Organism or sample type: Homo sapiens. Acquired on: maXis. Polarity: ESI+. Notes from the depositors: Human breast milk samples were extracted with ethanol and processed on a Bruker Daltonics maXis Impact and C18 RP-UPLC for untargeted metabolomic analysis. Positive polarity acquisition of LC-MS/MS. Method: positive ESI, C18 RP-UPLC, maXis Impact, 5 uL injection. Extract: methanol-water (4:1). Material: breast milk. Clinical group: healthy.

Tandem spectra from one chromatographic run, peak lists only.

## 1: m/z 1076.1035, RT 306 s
++++ [50-100%] at m/z 211.1442, 226.1179.
+++ [20-50%] at m/z 183.1500, 323.1725, 327.1624, 354.1759, 436.2564, 624.3661, 640.3771, 641.3811.

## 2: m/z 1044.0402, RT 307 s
++++ [50-100%] at m/z 183.1494, 226.1190.
+++ [20-50%] at m/z 110.0716, 211.1438, 212.1405, 339.2032, 354.1796, 356.1904, 436.2560.
++ [5-20%] at m/z 226.1544.

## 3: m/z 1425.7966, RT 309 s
++++ [50-100%] at m/z 226.1183, 436.2556.
+++ [20-50%] at m/z 211.1456, 323.1732, 327.1665, 511.2870, 624.3676.
++ [5-20%] at m/z 339.2009, 408.2586, 437.2608.

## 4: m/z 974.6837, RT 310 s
++++ [50-100%] at m/z 226.1174.
+++ [20-50%] at m/z 115.0842, 203.1211, 260.1026, 323.1767, 354.1820, 507.2206.
++ [5-20%] at m/z 211.1412, 309.1603, 922.4952.

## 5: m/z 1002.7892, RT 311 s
++++ [50-100%] at m/z 183.1500, 226.1184.
+++ [20-50%] at m/z 181.0995, 211.1435, 268.1287, 323.1707, 354.1763, 624.3668.
++ [5-20%] at m/z 339.1985, 729.4031.

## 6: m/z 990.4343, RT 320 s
++++ [50-100%] at m/z 226.1182.
+++ [20-50%] at m/z 183.1500, 211.1444, 323.1718, 598.3036.
++ [5-20%] at m/z 115.0858, 339.2009, 436.2546, 440.2484, 729.4056.

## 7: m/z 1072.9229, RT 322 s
++++ [50-100%] at m/z 226.1201.
+++ [20-50%] at m/z 183.1486, 211.1434, 323.1712, 327.1647, 436.2563, 640.3767, 946.5395.
++ [5-20%] at m/z 325.1848, 460.2146.

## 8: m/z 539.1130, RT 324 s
++++ [50-100%] at m/z 539.1157.
++ [5-20%] at m/z 189.9694, 217.9439, 329.9897, 337.2129, 338.0472, 356.0754, 386.8688, 482.1006, 537.0881.

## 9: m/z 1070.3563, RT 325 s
++++ [50-100%] at m/z 226.1193.
+++ [20-50%] at m/z 169.1298, 183.1472, 211.1422, 323.1706, 325.1848, 436.2522, 598.3111, 624.3734, 625.3649.

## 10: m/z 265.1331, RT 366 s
++++ [50-100%] at m/z 247.1207, 265.1317.
+++ [20-50%] at m/z 229.1093.
++ [5-20%] at m/z 151.1436, 186.0838, 198.9434, 210.1067, 211.0993, 233.0654, 248.1201.

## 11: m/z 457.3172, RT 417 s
++++ [50-100%] at m/z 275.1532.
+++ [20-50%] at m/z 257.1426, 293.1656.
++ [5-20%] at m/z 239.1300, 276.1558, 277.1868, 294.1689, 311.1738.
+ [0-5%] at m/z 258.1424, 354.2059.

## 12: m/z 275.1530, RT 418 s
++++ [50-100%] at m/z 275.1520.
+++ [20-50%] at m/z 257.1401.
++ [5-20%] at m/z 146.9945, 215.0984, 239.1287.
+ [0-5%] at m/z 128.9849, 133.1066, 167.0191, 223.1045, 240.1343.

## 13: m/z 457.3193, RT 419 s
++++ [50-100%] at m/z 275.1540.
+++ [20-50%] at m/z 293.1652.
++ [5-20%] at m/z 239.1362, 257.1422, 276.1548, 277.1896, 311.1719.
+ [0-5%] at m/z 259.1753, 275.2252, 294.1642.

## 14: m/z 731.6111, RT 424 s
++++ [50-100%] at m/z 184.0728.
++ [5-20%] at m/z 124.9984, 143.0126, 185.0773, 337.2743, 454.7946, 728.4705.
+ [0-5%] at m/z 245.1501, 248.1090, 386.0222.

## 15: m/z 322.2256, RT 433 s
++++ [50-100%] at m/z 303.1843.
+++ [20-50%] at m/z 131.0016, 267.1634, 285.1722.
++ [5-20%] at m/z 149.0107, 167.0190, 233.0718, 263.0582, 268.1844, 286.2403.

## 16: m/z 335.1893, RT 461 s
++++ [50-100%] at m/z 317.1801, 335.1883.
++ [5-20%] at m/z 140.9850, 142.9992, 167.0003, 170.9956, 174.9959, 186.9915, 189.0036, 318.1877.

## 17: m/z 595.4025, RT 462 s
++++ [50-100%] at m/z 317.1780, 335.1886.
++ [5-20%] at m/z 318.1819, 319.1847, 336.1917.
+ [0-5%] at m/z 301.2091, 317.2340, 321.1739, 337.0987, 353.1969.

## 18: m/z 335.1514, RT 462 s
++++ [50-100%] at m/z 317.1797.
+++ [20-50%] at m/z 142.9990, 146.9919, 165.0056, 189.0053, 318.1848, 333.1519.
++ [5-20%] at m/z 153.9921, 157.0133, 281.1040.

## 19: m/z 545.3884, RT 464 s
++++ [50-100%] at m/z 317.1784, 335.1928.
++ [5-20%] at m/z 318.1843, 336.1942, 337.1992, 353.1946.
+ [0-5%] at m/z 184.0669, 317.2555, 329.0594, 358.2000.

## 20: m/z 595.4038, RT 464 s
++++ [50-100%] at m/z 317.1787, 335.1887.
++ [5-20%] at m/z 318.1809, 336.1919.
+ [0-5%] at m/z 289.1771, 319.1529, 319.2069, 337.1936, 338.1020, 353.1955.

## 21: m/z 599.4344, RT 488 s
++++ [50-100%] at m/z 337.2060.
+++ [20-50%] at m/z 319.1953, 338.2086, 355.2157.
++ [5-20%] at m/z 320.1956, 356.2230.
+ [0-5%] at m/z 337.1683, 339.2077, 339.2396, 340.2331.

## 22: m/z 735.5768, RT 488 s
++++ [50-100%] at m/z 379.2810.
+++ [20-50%] at m/z 184.0741, 380.2879.
+ [0-5%] at m/z 185.0760, 199.0255, 325.2093, 377.2691, 378.2955, 381.2849, 415.2273.

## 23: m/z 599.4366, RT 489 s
++++ [50-100%] at m/z 337.2055.
+++ [20-50%] at m/z 319.1960, 338.2087, 355.2167.
+ [0-5%] at m/z 319.2776, 320.2009, 320.8100, 321.2290, 339.2150, 356.2202.

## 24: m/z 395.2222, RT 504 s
++++ [50-100%] at m/z 174.9902, 189.0068.
+++ [20-50%] at m/z 116.9781, 173.0130, 176.9856, 177.0020, 185.0102, 187.0298, 191.0015, 203.0188.

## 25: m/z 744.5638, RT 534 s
++++ [50-100%] at m/z 184.0741, 603.5355.
+++ [20-50%] at m/z 604.5366.
++ [5-20%] at m/z 175.1530, 306.2848, 337.2769, 601.5267, 605.5477, 607.5602.
+ [0-5%] at m/z 267.2646.

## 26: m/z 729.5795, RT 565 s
++++ [50-100%] at m/z 184.0729.
+++ [20-50%] at m/z 337.2751.
++ [5-20%] at m/z 185.0758, 294.3266, 307.3027, 338.2822, 339.2896, 340.2967.
+ [0-5%] at m/z 184.1049, 338.1014.

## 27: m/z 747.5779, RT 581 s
++++ [50-100%] at m/z 605.5535, 606.5549.
+++ [20-50%] at m/z 184.0739, 361.2745, 603.5342.
++ [5-20%] at m/z 123.1176, 185.0750, 308.2943, 387.2902, 604.5290.

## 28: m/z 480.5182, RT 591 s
++++ [50-100%] at m/z 480.5139.
++ [5-20%] at m/z 95.0872, 114.0900, 228.2312, 256.2613, 312.3239, 478.2880.
+ [0-5%] at m/z 93.0675, 207.0656, 285.2975.

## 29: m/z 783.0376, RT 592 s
++++ [50-100%] at m/z 184.0735.
++ [5-20%] at m/z 117.0906, 175.1346, 417.2484, 533.3424, 591.3716, 649.4271, 650.4216, 707.4525, 765.5084.

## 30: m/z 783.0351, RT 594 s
++++ [50-100%] at m/z 184.0739.
++ [5-20%] at m/z 115.0741, 159.1378, 203.1273, 417.2430, 475.2849, 591.3658, 649.4079, 707.4670, 765.4955.

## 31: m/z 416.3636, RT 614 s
++++ [50-100%] at m/z 151.0755.
+++ [20-50%] at m/z 150.0657, 152.0798, 191.1073, 416.3659.
++ [5-20%] at m/z 122.0730, 164.0817, 165.0907, 177.0935, 192.1103.

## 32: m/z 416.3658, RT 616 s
++++ [50-100%] at m/z 151.0758.
+++ [20-50%] at m/z 150.0682, 191.1068, 416.3649.
++ [5-20%] at m/z 122.0705, 152.0810, 177.0898.
+ [0-5%] at m/z 123.0811, 164.0834, 192.1106.

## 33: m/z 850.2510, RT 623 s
++++ [50-100%] at m/z 299.0623, 355.0718.
+++ [20-50%] at m/z 223.0663, 297.0801, 341.0175, 356.0738, 359.0326, 371.1064, 429.0901.
++ [5-20%] at m/z 372.1008.
